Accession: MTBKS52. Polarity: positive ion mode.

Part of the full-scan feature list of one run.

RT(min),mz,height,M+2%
17.61,326.889,1.1e1,-
17.62,602.574,4.5e1,-
17.62,129.991,3.6e1,-
17.62,273.177,2.7e1,-
17.62,661.495,1.9e1,-
17.62,407.349,1.3e1,-
17.62,358.263,9.1e0,-
17.63,581.581,4.5e1,-
17.63,959.574,3.2e1,-
17.63,512.518,3.1e1,-
17.63,102.091,2.3e1,-
17.63,493.452,1.8e1,-
17.64,158.972,4.8e1,-
17.64,619.598,3.2e1,-
17.64,959.587,3.1e1,-
17.64,445.316,2.9e1,-
17.64,527.537,1.8e1,-
17.64,304.980,1.7e1,-
17.64,242.926,1.5e1,-
17.64,281.934,1.5e1,-
17.64,491.430,1.5e1,-
17.65,750.545,3.5e1,-
17.65,545.476,2.6e1,-
17.65,695.732,1.3e1,-
17.65,322.310,1.1e1,-
17.66,265.968,4.8e1,-
17.66,684.641,3.0e1,-
17.66,685.446,2.8e1,-
17.66,508.495,2.6e1,-
17.66,693.715,1.9e1,-
17.66,477.420,1.6e1,-
17.66,526.431,1.5e1,-
17.66,135.005,1.2e1,-
17.66,553.544,3.9e1,-
17.66,508.483,3.7e1,-
17.66,631.581,3.6e1,-
17.66,702.697,3.1e1,-
17.66,640.578,2.7e1,-
17.66,645.601,2.1e1,-
17.66,705.522,2.0e1,-
17.66,484.496,1.3e1,-
17.67,577.548,4.8e1,-
17.67,571.491,2.7e1,-
17.67,681.689,2.3e1,-
17.67,514.540,1.7e1,-
17.68,672.644,3.8e1,-
17.68,599.528,3.2e1,-
17.68,532.489,3.1e1,-
17.69,526.534,4.1e1,-
17.69,589.552,3.8e1,-
17.69,649.643,3.4e1,-
17.69,521.486,3.3e1,-
17.69,661.632,3.1e1,-
17.69,598.514,2.4e1,-
17.69,659.621,2.2e1,-
17.69,651.522,2.0e1,-
17.69,531.385,1.6e1,-
17.70,750.529,2.9e1,-
17.70,313.241,2.9e1,-
17.70,670.627,2.9e1,-
17.70,797.535,2.6e1,-
17.70,584.610,2.4e1,-
17.70,484.403,1.5e1,-
17.70,499.403,1.3e1,-
17.70,476.415,9.1e0,-
17.71,512.527,3.9e1,-
17.71,496.482,3.6e1,-
17.71,621.626,3.1e1,-
17.71,518.480,2.2e1,-
17.71,391.291,1.7e1,-
17.72,549.514,3.6e1,-
17.72,521.470,2.7e1,-
17.72,487.366,2.4e1,-
17.72,533.484,2.4e1,-
17.72,507.464,2.3e1,-
17.72,728.717,1.9e1,-
17.72,744.738,1.9e1,-
17.72,603.565,4.8e1,-
17.72,571.498,3.8e1,-
17.72,585.506,3.7e1,-
17.72,704.716,3.5e1,-
17.72,559.507,3.2e1,-
17.72,129.994,2.9e1,-
17.72,637.658,2.7e1,-
17.72,531.472,2.5e1,-
17.72,714.692,2.3e1,-
17.72,497.479,2.0e1,-
17.72,782.693,1.1e1,-
17.73,688.672,4.5e1,-
17.73,561.514,4.2e1,-
17.73,573.511,4.1e1,-
17.73,587.521,3.9e1,-
17.73,522.511,3.8e1,-
17.73,547.489,3.5e1,-
17.73,741.692,1.5e1,-
17.73,734.573,1.1e1,-
17.73,171.156,1.1e1,-
17.74,523.496,3.1e1,-
17.74,509.485,2.8e1,-
17.74,583.593,2.6e1,-
17.74,597.618,2.4e1,-
17.74,529.442,2.0e1,-
17.74,469.931,1.1e1,-
17.75,591.560,4.4e1,-
17.75,595.605,3.7e1,-
17.75,611.627,3.5e1,-
17.75,556.582,3.0e1,-
17.75,698.651,2.6e1,-
17.75,543.466,2.3e1,-
17.75,518.461,1.7e1,-
17.75,747.574,1.6e1,-
17.75,540.447,1.3e1,-
17.76,579.571,4.3e1,-
17.76,621.608,4.1e1,-
17.76,647.626,3.9e1,-
17.76,510.507,3.2e1,-
17.76,445.328,3.0e1,-
17.76,732.744,2.1e1,-
17.76,358.264,1.3e1,-
17.77,562.538,4.8e1,-
17.77,574.527,4.5e1,-
17.77,638.662,4.1e1,-
17.77,637.640,3.8e1,-
17.77,546.497,3.8e1,-
17.77,642.594,3.7e1,-
17.77,666.692,3.6e1,-
17.77,505.446,2.7e1,-
17.77,663.467,2.2e1,-
17.77,652.658,4.6e1,-
17.77,630.597,4.3e1,-
17.77,581.589,4.0e1,-
17.77,619.599,3.9e1,-
17.77,520.486,3.0e1,-
17.77,612.562,2.7e1,-
17.77,495.474,1.8e1,-
17.77,341.272,1.5e1,-
17.77,456.450,1.2e1,-
17.78,548.514,4.4e1,-
17.78,690.686,3.5e1,-
17.78,509.478,2.1e1,-
17.78,669.634,1.3e1,-
17.79,512.519,2.8e1,-
17.82,103.508,4.0e1,-
17.83,178.996,3.5e1,-
17.83,108.964,2.7e1,-
17.84,130.014,2.3e1,-
17.84,166.988,1.8e1,-
17.85,163.994,2.9e1,-
17.87,370.844,3.9e1,-
17.87,124.961,2.0e1,-
17.87,139.470,1.4e1,-
17.88,214.895,2.2e1,-
17.88,212.889,1.6e1,-
17.88,313.819,4.2e1,-
17.88,341.817,4.1e1,-
17.88,133.933,3.9e1,-
17.88,295.852,2.0e1,-
17.89,293.864,4.8e1,-
17.89,199.986,4.7e1,-
17.90,434.721,1.9e1,-
17.92,223.994,3.3e1,-
17.92,127.973,1.7e1,-
17.92,296.867,1.4e1,-
17.92,179.000,1.2e1,-
17.93,145.938,4.2e1,-
17.93,138.997,3.7e1,-
17.93,153.984,3.3e1,-
17.94,110.522,4.2e1,-
17.94,262.869,3.3e1,-
17.94,125.970,2.0e1,-
17.94,141.000,1.9e1,-
17.94,127.461,1.7e1,-
17.94,158.008,2.7e1,-
17.94,126.968,2.7e1,-
17.94,199.991,2.5e1,-
17.94,221.917,1.0e1,-
17.95,124.964,1.4e1,-
17.95,151.957,1.4e1,-
17.95,508.717,9.1e0,-
17.96,274.872,2.3e1,-
17.96,148.976,1.1e1,-
17.97,117.940,3.3e1,-
17.97,223.991,2.0e1,-
17.97,242.896,1.9e1,-
17.97,153.961,1.7e1,-
17.97,180.994,1.4e1,-
17.97,359.815,1.2e1,-
17.97,316.809,1.0e1,-
17.97,208.947,9.1e0,-
17.97,513.830,9.1e0,-
17.98,146.978,2.5e1,-
17.98,167.986,1.3e1,-
17.98,127.457,1.2e1,-
17.98,208.423,1.2e1,-
17.99,109.022,1.7e1,-
18.00,512.828,3.0e1,-
18.00,300.901,2.3e1,-
18.00,364.799,1.4e1,-
18.00,129.963,1.3e1,-
18.00,286.893,1.2e1,-
18.01,145.934,3.6e1,-
18.01,256.892,3.1e1,-
18.01,260.878,3.0e1,-
18.01,217.867,1.7e1,-
18.01,238.377,1.4e1,-
18.02,125.472,1.3e1,-
18.02,238.372,1.2e1,-
18.02,478.736,9.1e0,-
18.03,304.896,4.3e1,-
18.03,263.876,3.1e1,-
18.03,597.652,1.3e1,-
18.03,145.988,1.0e1,-
18.04,115.970,4.3e1,-
18.04,451.796,1.6e1,-
18.04,237.371,9.1e0,-
18.05,136.464,1.2e1,-
18.05,481.725,1.6e1,-
18.06,318.802,3.3e1,-
18.06,127.461,1.7e1,-
18.06,187.967,1.2e1,-
18.06,125.972,1.1e1,-
18.07,185.925,1.4e1,-
18.08,131.976,2.8e1,-
18.08,291.869,1.8e1,-
18.08,238.380,1.6e1,-
18.08,153.959,1.3e1,-
18.08,109.025,1.2e1,-
18.09,480.726,3.0e1,-
18.09,127.970,1.5e1,-
18.09,300.903,1.3e1,-
18.10,117.963,1.2e1,-
18.10,303.894,3.4e1,-
18.10,509.724,2.6e1,-
18.11,259.893,4.4e1,-
18.11,263.872,4.2e1,-
18.11,169.985,3.2e1,-
18.11,140.963,2.0e1,-
18.12,256.897,2.9e1,-
18.12,318.796,2.7e1,-
18.12,185.922,1.3e1,-
18.12,414.757,1.2e1,-
18.13,158.007,1.8e1,-
18.13,361.803,1.7e1,-
18.13,507.719,9.1e0,-
18.14,171.997,3.6e1,-
18.15,145.938,3.8e1,-
18.15,244.874,3.1e1,-
18.15,141.000,1.6e1,-
18.15,153.005,1.0e1,-
18.15,412.787,1.0e1,-
18.16,285.904,1.9e1,-
18.16,149.962,1.9e1,-
18.16,238.374,1.4e1,-
18.16,193.925,1.3e1,-
18.16,597.653,1.1e1,-
18.16,481.727,1.1e1,-
18.17,143.964,4.4e1,-
18.18,509.732,2.0e1,-
18.18,131.972,1.5e1,-
18.19,218.875,1.3e1,-
18.19,160.973,9.1e0,-
18.20,100.509,1.6e1,-
18.22,131.938,1.0e1,-
18.23,262.872,1.8e1,-
18.23,108.968,1.0e1,-
18.25,303.888,2.3e1,-
18.27,263.869,3.4e1,-
18.27,125.969,1.1e1,-
18.27,100.511,1.8e1,-
18.27,149.957,1.8e1,-
18.28,143.966,4.4e1,-
18.28,453.788,1.7e1,-
18.28,305.907,1.1e1,-
18.29,131.977,1.4e1,-
18.31,275.890,1.7e1,-
18.32,140.998,1.0e1,-
18.32,140.957,1.6e1,-
18.32,137.970,1.5e1,-
18.32,187.965,1.2e1,-
18.33,145.936,3.8e1,-
18.33,156.973,1.4e1,-
18.35,126.971,1.3e1,-
18.36,145.933,3.6e1,-
18.36,154.967,1.9e1,-
18.36,275.897,1.8e1,-
18.37,287.899,3.5e1,-
18.37,259.890,1.9e1,-
18.38,111.021,1.9e1,-
18.38,453.799,1.8e1,-
18.42,154.998,1.3e1,-
18.43,303.887,1.3e1,-
18.43,149.963,1.2e1,-
18.43,163.948,1.3e1,-
18.44,112.960,1.7e1,-
18.44,146.942,1.6e1,-
18.45,102.012,1.1e1,-
18.45,131.973,9.1e0,-
18.45,107.952,9.1e0,-
18.47,100.934,1.1e1,-
18.48,117.938,3.4e1,-
18.49,263.874,1.9e1,-
18.49,156.975,1.7e1,-
18.49,184.980,1.1e1,-
18.53,158.007,1.4e1,-
18.54,246.871,3.9e1,-
18.54,262.868,1.3e1,-
18.55,241.891,1.7e1,-
18.56,154.969,1.2e1,-
18.56,141.001,1.2e1,-
18.56,276.902,9.1e0,-
18.57,146.945,2.0e1,-
18.58,112.963,1.6e1,-
18.58,156.977,1.0e1,-
18.59,139.972,3.7e1,-
18.59,163.942,1.9e1,-
18.59,193.927,1.3e1,-
18.60,263.871,2.8e1,-
18.61,363.793,1.4e1,-
18.61,184.992,1.2e1,-
18.62,259.898,9.6e0,-
18.63,139.968,3.8e1,-
18.65,246.866,3.5e1,-
18.65,140.964,1.2e1,-
18.65,126.968,1.0e1,-
18.66,263.873,2.1e1,-
18.66,100.937,1.7e1,-
18.68,111.979,1.5e1,-
18.75,158.004,9.1e0,-
18.76,408.786,1.7e1,-
18.79,159.970,2.2e1,-
18.79,107.955,2.1e1,-
18.79,235.880,1.1e1,-
18.80,114.964,1.6e1,-
18.81,263.876,2.0e1,-
18.81,453.798,9.8e0,-
18.82,182.965,1.3e1,-
18.82,111.974,1.3e1,-
18.83,154.973,1.0e1,-
18.84,258.894,2.9e1,-
18.87,262.866,1.3e1,-
18.89,246.867,2.4e1,-
18.90,139.968,2.3e1,-
18.90,408.790,1.4e1,-
18.92,140.965,1.1e1,-
18.93,130.969,3.9e1,-
18.94,137.967,9.1e0,-
18.95,135.951,3.3e1,-
18.95,263.867,1.9e1,-
18.96,100.935,1.9e1,-
18.98,114.967,1.1e1,-
19.00,107.952,1.9e1,-
19.02,135.949,3.5e1,-
19.02,146.939,3.2e1,-
19.02,182.976,2.2e1,-
19.02,246.867,1.3e1,-
19.03,241.890,1.7e1,-
19.05,107.956,2.6e1,-
19.07,146.942,2.4e1,-
19.09,142.968,2.2e1,-
19.10,135.950,4.1e1,-
19.10,106.992,1.1e1,-
19.11,130.970,3.5e1,-
19.13,235.876,9.1e0,-
19.15,154.971,1.1e1,-
19.16,263.872,1.7e1,-
19.19,159.969,1.3e1,-
19.20,146.943,2.6e1,-
19.20,186.960,2.6e1,-
19.20,158.006,1.0e1,-
19.23,142.964,2.1e1,-
19.25,186.966,3.1e1,-
19.25,100.936,1.8e1,-
19.27,107.954,2.8e1,-
19.27,149.956,1.1e1,-
19.30,262.865,1.4e1,-
19.31,100.937,1.4e1,-
19.36,258.895,1.5e1,-
19.36,186.966,2.7e1,-
19.36,182.964,1.0e1,-
19.43,263.868,1.4e1,-
